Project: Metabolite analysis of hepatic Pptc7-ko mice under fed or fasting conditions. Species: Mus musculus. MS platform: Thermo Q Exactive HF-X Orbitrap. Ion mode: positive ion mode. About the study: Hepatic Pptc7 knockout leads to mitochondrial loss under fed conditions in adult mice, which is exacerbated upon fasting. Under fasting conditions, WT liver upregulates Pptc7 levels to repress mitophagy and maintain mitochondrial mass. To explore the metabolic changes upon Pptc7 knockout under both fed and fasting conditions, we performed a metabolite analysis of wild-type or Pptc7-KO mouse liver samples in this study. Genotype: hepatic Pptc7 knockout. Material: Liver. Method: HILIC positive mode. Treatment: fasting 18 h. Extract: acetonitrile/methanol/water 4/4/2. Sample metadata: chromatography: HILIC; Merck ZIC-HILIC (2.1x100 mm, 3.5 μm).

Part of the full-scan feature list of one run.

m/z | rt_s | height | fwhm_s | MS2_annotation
738.505 | 36 | 6.0e6 | 6 |
623.502 | 36 | 5.2e6 | 3 |
788.518 | 36 | 4.9e6 | 7 |
317.189 | 36 | 4.8e6 | 2 |
304.284 | 38 | 7.9e6 | 4 | C17H38NO3+
305.156 | 38 | 5.0e6 | 4 |
304.299 | 38 | 4.3e6 | 6 |
437.193 | 39 | 3.4e7 | 6 |
321.130 | 39 | 1.4e7 | 4 |
261.130 | 39 | 9.3e6 | 5 |
353.186 | 39 | 4.9e6 | 5 |
786.503 | 39 | 8.8e6 | 19 |
104.993 | 40 | 7.0e6 | 15 |
173.078 | 40 | 4.3e6 | 4 |
806.568 | 40 | 3.7e6 | 5 |
146.019 | 40 | 3.7e6 | 6 |
773.492 | 41 | 6.6e6 | 13 |
460.268 | 41 | 6.1e6 | 6 | C26H38NO6+
298.096 | 41 | 5.1e6 | 12 | 5'-methylthioadenosine, C11H15N5O3S [M+H]+
537.259 | 41 | 1.9e7 | 9 |
146.117 | 45 | 4.4e6 | 4 | C7H16NO2+
685.434 | 49 | 4.7e6 | 9 |
245.186 | 49 | 1.1e7 | 3 | C12H25N2O3+
217.104 | 51 | 1.9e7 | 5 |
195.122 | 51 | 9.7e6 | 5 |
316.211 | 51 | 4.1e6 | 4 | C16H30NO5+
123.144 | 52 | 4.4e6 | 3 |
122.966 | 52 | 3.9e6 | 3 |
173.078 | 53 | 5.1e6 | 6 |
261.130 | 53 | 1.9e7 | 3 |
239.148 | 53 | 1.7e7 | 3 | C10H23O6+
785.500 | 53 | 1.0e7 | 15 |
256.175 | 53 | 5.6e6 | 3 | C10H22O6 [M+NH4]+
123.055 | 54 | 8.7e8 | 16 |
164.082 | 54 | 1.2e7 | 17 | C8H10N3O+
124.052 | 54 | 7.0e6 | 6 |
300.201 | 55 | 6.8e6 | 3 | C12H26O7 [M+NH4]+
283.175 | 55 | 5.3e6 | 3 |
83.061 | 55 | 5.0e6 | 3 |
305.157 | 55 | 5.0e6 | 3 |
612.331 | 57 | 1.4e7 | 7 |
79.022 | 57 | 4.9e6 | 7 |
91.055 | 58 | 1.1e8 | 6 |
321.130 | 58 | 3.1e7 | 3 |
132.081 | 58 | 2.2e7 | 6 | C9H10N+
181.101 | 58 | 1.7e7 | 6 | C14H13+
106.065 | 58 | 1.6e7 | 6 |
83.061 | 58 | 4.9e6 | 4 |
198.128 | 59 | 1.0e9 | 5 | C14H16N+
573.379 | 59 | 2.7e7 | 7 |
860.573 | 59 | 2.2e7 | 8 |
613.334 | 59 | 6.2e6 | 7 |
619.272 | 59 | 4.7e6 | 3 |
337.104 | 59 | 3.7e6 | 4 |
226.180 | 63 | 5.2e6 | 16 | C13H24NO2+
244.190 | 63 | 3.9e6 | 10 | C13H26NO3+
153.066 | 65 | 1.9e7 | 6 | C7H9N2O2+
298.096 | 65 | 1.6e7 | 5 | 5'-methylthioadenosine, C11H15N5O3S [M+H]+
156.138 | 67 | 6.8e6 | 6 |
105.043 | 68 | 1.3e7 | 384 |
104.993 | 68 | 4.5e6 | 39 |
124.087 | 69 | 4.4e6 | 12 | C6H10N3+
250.093 | 71 | 9.5e7 | 10 | C10H12N5O3+
912.538 | 71 | 6.0e6 | 10 |
316.320 | 85 | 2.7e7 | 21 | C19H42NO2+
111.055 | 86 | 4.0e6 | 38 |
288.289 | 89 | 6.6e7 | 21 |
288.253 | 96 | 4.0e6 | 64 | Lauryl diethanolamide, C16H33NO3 [M+H]+
83.061 | 108 | 6.1e6 | 362 |
134.081 | 116 | 8.3e6 | 10 | C5H12NO3+
214.141 | 116 | 3.8e6 | 11 |
192.159 | 116 | 4.0e8 | 11 | Triisopropanolamine, C9H21NO3 [M+H]+
174.149 | 116 | 1.8e7 | 11 | C9H20NO2+
124.087 | 116 | 5.3e6 | 36 | C6H10N3+
124.087 | 121 | 4.0e6 | 9 | C6H10N3+
136.062 | 124 | 6.9e7 | 21 | C5H6N5+
798.507 | 124 | 6.4e6 | 22 |
243.183 | 126 | 7.5e6 | 5 |
330.336 | 134 | 5.8e6 | 9 | C20H44NO2+
476.300 | 134 | 4.8e6 | 9 | C27H42NO6+
316.320 | 139 | 1.0e7 | 11 | C19H42NO2+
102.066 | 140 | 1.3e7 | 15 |
124.087 | 142 | 4.7e6 | 47 | C6H10N3+
302.305 | 143 | 1.5e7 | 10 | C18H40NO2+
268.104 | 150 | 2.4e8 | 23 |
930.549 | 150 | 8.3e6 | 26 |
274.273 | 154 | 6.6e7 | 11 |
246.242 | 170 | 1.1e7 | 16 | C14H32NO2+
685.435 | 170 | 4.2e6 | 67 |
330.336 | 171 | 6.1e6 | 10 | C20H44NO2+
316.320 | 174 | 1.3e7 | 12 | C19H42NO2+
302.305 | 180 | 2.2e7 | 11 | C18H40NO2+
288.289 | 186 | 4.0e7 | 13 |
212.118 | 189 | 2.8e7 | 15 |
192.159 | 189 | 6.0e7 | 23 | Triisopropanolamine, C9H21NO3 [M+H]+
274.274 | 190 | 1.3e8 | 12 |
137.046 | 192 | 2.3e8 | 25 |
200.054 | 192 | 4.6e6 | 25 |
159.027 | 193 | 3.5e7 | 25 |
175.001 | 193 | 6.1e6 | 24 |
178.072 | 193 | 4.4e6 | 24 |
318.300 | 200 | 5.4e6 | 13 |
246.242 | 205 | 4.1e7 | 12 | C14H32NO2+
124.087 | 206 | 4.3e6 | 44 | C6H10N3+
114.066 | 213 | 8.1e7 | 24 | C4H8N3O+
776.511 | 214 | 7.7e6 | 21 |
218.211 | 225 | 3.5e7 | 16 | C12H28NO2+
130.159 | 225 | 3.8e6 | 51 |
219.214 | 227 | 4.7e6 | 16 |
212.118 | 236 | 5.6e8 | 15 |
874.563 | 236 | 1.1e7 | 17 |
213.115 | 236 | 6.8e6 | 15 |
174.185 | 255 | 3.9e6 | 16 |
230.248 | 256 | 4.0e6 | 127 |
331.204 | 265 | 8.2e6 | 50 | C16H31N2O3S+
130.159 | 279 | 8.8e7 | 14 |
230.248 | 320 | 1.5e7 | 15 |
124.087 | 334 | 4.7e6 | 155 | C6H10N3+
218.211 | 346 | 5.1e6 | 19 | C12H28NO2+
112.051 | 349 | 5.4e6 | 32 | C4H6N3O+
202.180 | 384 | 4.0e6 | 28 |
663.453 | 390 | 3.1e7 | 128 | Tris(2,4-di-tert-butylphenyl)phosphate, C42H63O4P [M+H]+
790.536 | 390 | 1.9e7 | 23 |
792.551 | 390 | 1.6e7 | 14 | C45H79NO8P+
767.539 | 390 | 8.8e6 | 16 |
788.519 | 390 | 4.3e6 | 17 |
104.992 | 391 | 3.7e6 | 5 |
318.300 | 393 | 5.7e6 | 16 |
680.479 | 394 | 3.6e6 | 129 |
768.552 | 394 | 3.2e7 | 14 |
766.534 | 394 | 2.2e7 | 19 |
218.138 | 395 | 5.1e6 | 14 | C10H20NO4+
764.521 | 396 | 8.0e7 | 14 | PE 38:6, C43H74NO8P [M+H]+
769.556 | 396 | 1.5e7 | 14 |
623.502 | 396 | 4.7e6 | 14 |
787.506 | 396 | 3.9e6 | 14 |
104.993 | 398 | 4.5e6 | 7 |
786.503 | 400 | 8.1e6 | 15 |
762.505 | 400 | 6.3e6 | 16 | C41H74NNaO8P+
740.521 | 402 | 3.2e7 | 9 | PE 36:4, C41H74NO8P [M+H]+
738.505 | 402 | 6.2e6 | 19 |
104.993 | 402 | 5.0e6 | 4 |
742.537 | 407 | 2.7e7 | 8 | PE 36:3, C41H76NO8P [M+H]+
744.552 | 408 | 1.8e7 | 7 |
104.993 | 409 | 5.4e6 | 8 |
304.299 | 409 | 4.1e6 | 24 | C21H38N+
714.505 | 410 | 4.2e6 | 8 | PE 34:3, C39H72NO8P [M+H]+
138.128 | 412 | 5.8e6 | 102 | C9H16N+
716.521 | 413 | 3.0e7 | 8 | PE 34:2, C39H74NO8P [M+H]+
104.993 | 415 | 5.4e6 | 10 |
291.069 | 417 | 8.2e6 | 7 |
137.046 | 418 | 4.1e7 | 8 |
269.087 | 418 | 1.0e7 | 8 |
854.566 | 419 | 5.1e6 | 7 | C48H82NNaO8P+
627.533 | 420 | 1.4e7 | 7 |
856.580 | 420 | 5.2e6 | 8 |
806.568 | 422 | 4.1e8 | 9 | C46H81NO8P+
810.598 | 422 | 1.2e8 | 8 | PC 38:4, C46H84NO8P [M+H]+
834.598 | 422 | 7.6e7 | 8 | PC 40:6, C48H84NO8P [M+H]+
832.583 | 422 | 6.0e7 | 8 | C46H84NNaO8P+
828.550 | 422 | 2.4e7 | 10 |
830.565 | 422 | 1.5e7 | 9 |
796.582 | 422 | 5.6e6 | 8 |
820.583 | 422 | 5.3e6 | 8 | C47H83NO8P+
782.568 | 422 | 3.2e8 | 10 |
804.551 | 422 | 3.1e7 | 10 |
184.073 | 426 | 5.8e6 | 12 | C5H15NO4P+
786.598 | 428 | 1.6e8 | 9 | PC 36:2, C44H84NO8P [M+H]+
784.582 | 428 | 1.6e8 | 9 |
778.535 | 428 | 6.5e6 | 13 | C42H78NO8P [M+Na]+
754.537 | 428 | 6.1e6 | 11 |
756.552 | 429 | 1.0e8 | 9 |
780.551 | 429 | 6.6e7 | 14 | C42H80NO8P [M+Na]+
772.583 | 429 | 1.1e7 | 8 | C43H82NO8P [M+H]+
770.568 | 429 | 5.6e6 | 5 | C43H81NO8P+
758.568 | 430 | 9.7e8 | 8 | C42H81NO8P+
796.523 | 430 | 6.6e6 | 10 | C42H80KNO8P+
744.553 | 430 | 9.1e6 | 5 | C41H78NO8P [M+H]+
746.567 | 430 | 4.1e6 | 6 |
732.553 | 431 | 3.2e7 | 6 |
730.537 | 431 | 1.5e7 | 5 |
137.046 | 431 | 4.1e7 | 6 |
734.568 | 431 | 3.1e7 | 5 |
269.087 | 431 | 1.1e7 | 6 |
291.069 | 432 | 6.9e6 | 5 |
706.536 | 432 | 3.7e6 | 3 | C38H77NO8P+
118.123 | 434 | 8.1e6 | 9 | C6H16NO+
88.076 | 434 | 2.8e7 | 8 |
663.453 | 434 | 6.8e6 | 10 | Tris(2,4-di-tert-butylphenyl)phosphate, C42H63O4P [M+H]+
247.166 | 434 | 5.0e6 | 7 |
750.521 | 434 | 4.1e6 | 7 |
86.097 | 435 | 6.9e6 | 10 |
83.061 | 435 | 5.8e6 | 24 |
448.341 | 437 | 9.0e6 | 7 | CAR 20:4, C27H45NO4 [M+H]+
104.992 | 437 | 4.7e6 | 9 |
426.357 | 438 | 5.3e7 | 6 | C25H48NO4+
424.341 | 438 | 1.9e7 | 5 | C25H46NO4+
428.374 | 438 | 5.1e6 | 5 |
856.580 | 440 | 1.2e7 | 3 |
854.565 | 440 | 1.0e7 | 4 | C48H82NNaO8P+
